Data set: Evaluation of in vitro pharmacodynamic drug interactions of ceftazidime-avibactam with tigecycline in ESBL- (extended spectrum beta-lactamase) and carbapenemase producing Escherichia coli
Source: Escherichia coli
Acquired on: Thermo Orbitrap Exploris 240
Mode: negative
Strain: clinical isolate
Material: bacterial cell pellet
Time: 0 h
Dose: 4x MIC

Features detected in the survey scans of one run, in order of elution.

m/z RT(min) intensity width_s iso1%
145.052 3.03 7.3e4 4 -
169.834 3.05 5.6e5 13 -
136.863 3.05 2.0e5 5 -
167.837 3.06 5.9e5 9 -
180.924 3.09 1.6e5 43 -
61.018 3.10 2.1e6 3 -
109.041 3.10 1.3e5 3 -
107.036 3.10 8.6e4 3 -
421.141 3.10 8.0e4 9 18
155.002 3.13 4.9e5 14 -
196.853 3.13 1.5e5 12 -
60.019 3.13 9.4e4 6 -
194.856 3.14 2.2e5 11 -
159.887 3.14 9.4e4 7 -
245.895 3.15 2.9e5 7 -
146.966 3.16 1.9e6 10 -
243.900 3.16 7.6e5 7 -
244.897 3.16 7.0e5 6 2
209.949 3.16 6.7e5 7 12
221.875 3.16 3.2e5 7 -
161.914 3.16 2.2e5 8 -
223.873 3.16 1.9e5 6 -
162.940 3.16 1.3e5 9 -
248.894 3.16 8.1e4 5 -
198.905 3.16 8.0e4 6 -
106.041 3.17 8.5e5 3 -
217.878 3.17 1.1e5 9 -
221.801 3.17 7.7e4 33 -
155.002 3.18 4.7e5 3 -
304.115 3.19 3.3e5 25 -
136.863 3.19 1.9e5 8 -
393.200 3.19 7.3e4 12 15
356.172 3.21 3.9e5 194 -
106.041 3.22 5.8e5 3 -
155.002 3.24 4.8e5 4 -
153.020 3.24 3.3e5 18 -
687.980 3.24 1.4e5 145 -
61.018 3.25 2.2e6 3 -
99.009 3.28 9.0e5 6 -
129.056 3.28 3.5e5 15 7
340.225 3.28 8.8e4 10 21
106.041 3.29 8.8e5 4 -
65.015 3.30 2.9e5 6 -
182.922 3.30 7.4e4 30 -
171.832 3.31 1.8e5 24 -
170.833 3.31 1.2e5 24 -
168.836 3.31 8.4e4 23 -
141.017 3.34 1.0e6 10 -
156.991 3.34 3.1e5 16 -
99.009 3.35 1.3e6 4 4
131.035 3.35 5.6e5 5 6
65.015 3.37 3.3e5 8 -
136.863 3.38 1.8e5 3 -
213.038 3.38 8.9e4 12 -
155.002 3.40 5.6e5 30 -
162.042 3.40 1.4e5 12 -
208.935 3.41 1.3e5 22 -
173.829 3.41 8.0e4 25 -
169.834 3.42 5.0e5 25 -
171.068 3.42 7.9e4 4 -
116.929 3.43 2.4e5 65 -
61.018 3.44 2.1e6 3 -
330.204 3.44 1.4e5 26 -
73.030 3.45 1.1e6 8 -
141.017 3.45 1.1e6 13 -
106.041 3.46 1.4e6 6 3
275.104 3.46 2.1e5 12 20
109.041 3.46 1.3e5 7 -
107.036 3.46 9.8e4 8 -
92.026 3.46 8.1e4 2 -
124.052 3.46 7.4e4 6 -
190.055 3.49 8.8e4 12 -
232.925 3.52 9.9e4 25 -
146.966 3.53 4.8e5 6 -
156.991 3.54 3.2e5 29 -
172.958 3.55 1.3e5 28 -
701.995 3.56 7.7e4 87 -
136.863 3.58 1.7e5 11 -
106.041 3.60 6.0e5 3 -
167.837 3.61 3.3e5 8 -
61.018 3.62 2.2e6 11 -
171.832 3.63 9.7e4 4 -
136.863 3.64 1.7e5 37 -
106.041 3.65 1.2e6 3 -
141.017 3.65 1.0e6 5 -
134.895 3.66 2.4e5 6 -
151.031 3.66 8.0e4 3 -
214.022 3.68 5.6e5 23 -
61.018 3.71 2.2e6 7 -
73.030 3.71 1.2e6 8 -
701.492 3.72 1.1e5 137 -
107.036 3.72 8.3e4 3 -
106.041 3.73 1.7e6 2 5
152.023 3.73 2.7e5 7 -
151.022 3.73 1.6e5 5 -
109.041 3.73 1.6e5 3 -
124.052 3.73 8.6e4 2 -
145.052 3.73 8.3e4 2 -
132.057 3.73 7.2e4 4 -
158.939 3.74 9.9e4 140 -
171.068 3.74 7.6e4 4 -
250.952 3.76 2.2e5 21 -
236.004 3.76 2.1e5 21 -
179.035 3.77 1.1e5 12 -
241.120 3.78 2.0e6 14 11
73.030 3.78 1.2e6 8 -
250.923 3.78 9.9e4 14 -
153.031 3.78 9.6e4 16 -
248.925 3.79 1.5e5 14 -
147.066 3.79 8.3e4 59 -
208.985 3.80 9.5e4 12 -
152.030 3.81 1.2e6 11 -
108.020 3.81 3.3e5 14 -
341.016 3.81 3.0e5 15 -
303.060 3.81 1.0e5 12 -
364.982 3.81 9.4e4 14 -
393.154 3.81 7.5e4 11 21
325.042 3.82 5.5e5 15 11
65.015 3.82 5.4e5 7 4
109.041 3.82 3.6e5 3 -
152.023 3.82 3.2e5 9 -
145.052 3.82 2.6e5 5 -
91.030 3.82 2.6e5 3 -
132.057 3.82 2.4e5 4 -
107.036 3.82 2.4e5 4 -
151.030 3.82 1.6e5 7 -
151.030 3.82 1.6e5 11 -
124.052 3.82 1.5e5 3 -
157.052 3.82 1.4e5 4 -
120.057 3.82 1.4e5 3 -
130.041 3.82 1.4e5 4 -
118.041 3.82 1.4e5 3 -
171.068 3.82 1.2e5 3 -
92.026 3.82 1.2e5 3 -
133.052 3.82 1.1e5 4 -
159.067 3.82 9.5e4 4 -
123.057 3.82 9.1e4 4 -
65.999 3.82 8.9e4 4 -
82.041 3.82 8.3e4 10 -
82.030 3.82 8.3e4 3 -
136.052 3.82 7.9e4 3 -
134.036 3.82 7.5e4 5 -
179.038 3.83 1.3e5 46 -
152.030 3.84 1.1e6 5 -
151.052 3.84 1.0e5 8 -
196.011 3.85 1.6e5 20 -
151.001 3.85 9.0e4 7 -
61.018 3.86 2.2e6 9 -
182.032 3.86 1.2e5 16 -
348.160 3.88 1.2e5 15 14
145.052 3.90 2.0e5 4 -
132.057 3.90 1.5e5 2 -
124.052 3.90 1.3e5 2 -
186.114 3.90 1.3e5 19 -
130.041 3.90 1.1e5 4 -
107.045 3.90 1.1e5 3 -
118.041 3.90 8.1e4 4 -
186.079 3.90 7.8e4 4 -
131.036 3.90 7.4e4 2 -
291.102 3.92 1.4e5 13 14
155.002 3.96 5.2e5 38 4
149.046 3.96 7.7e4 14 -
170.092 3.97 1.4e6 3 -
117.056 3.97 9.8e4 18 -
106.041 3.98 9.8e5 2 -
156.991 4.02 3.0e5 2 -
169.834 4.03 2.0e5 14 -
326.209 4.03 8.6e4 16 -
167.837 4.04 2.2e5 7 -
171.832 4.04 7.5e4 8 -
141.017 4.05 1.0e6 8 -
61.018 4.07 2.1e6 4 -
146.966 4.07 4.2e5 18 -
316.188 4.07 1.6e5 16 19
106.041 4.09 2.1e6 3 5
65.015 4.09 3.4e5 3 -
109.041 4.09 2.0e5 3 -
107.036 4.09 1.4e5 3 -
145.052 4.09 1.2e5 2 -
132.057 4.09 9.7e4 3 -
124.052 4.09 9.7e4 4 -
120.057 4.09 7.7e4 4 -
259.130 4.10 3.3e5 13 -
227.104 4.10 1.7e5 35 15
329.153 4.10 1.4e5 41 -
87.009 4.11 4.1e5 8 -
304.979 4.12 1.3e5 37 -
141.017 4.13 9.7e5 5 -
65.015 4.13 5.8e5 5 -
167.837 4.13 2.0e5 4 -
236.953 4.14 1.4e5 38 -
87.009 4.15 4.6e5 9 -
357.175 4.15 7.3e4 83 -
179.038 4.16 1.3e5 9 -
87.045 4.16 7.8e4 99 -
283.069 4.19 4.3e5 12 12
61.018 4.23 2.0e6 4 -
141.017 4.27 1.0e6 6 -
194.906 4.27 4.3e5 33 -
179.038 4.27 1.3e5 6 -
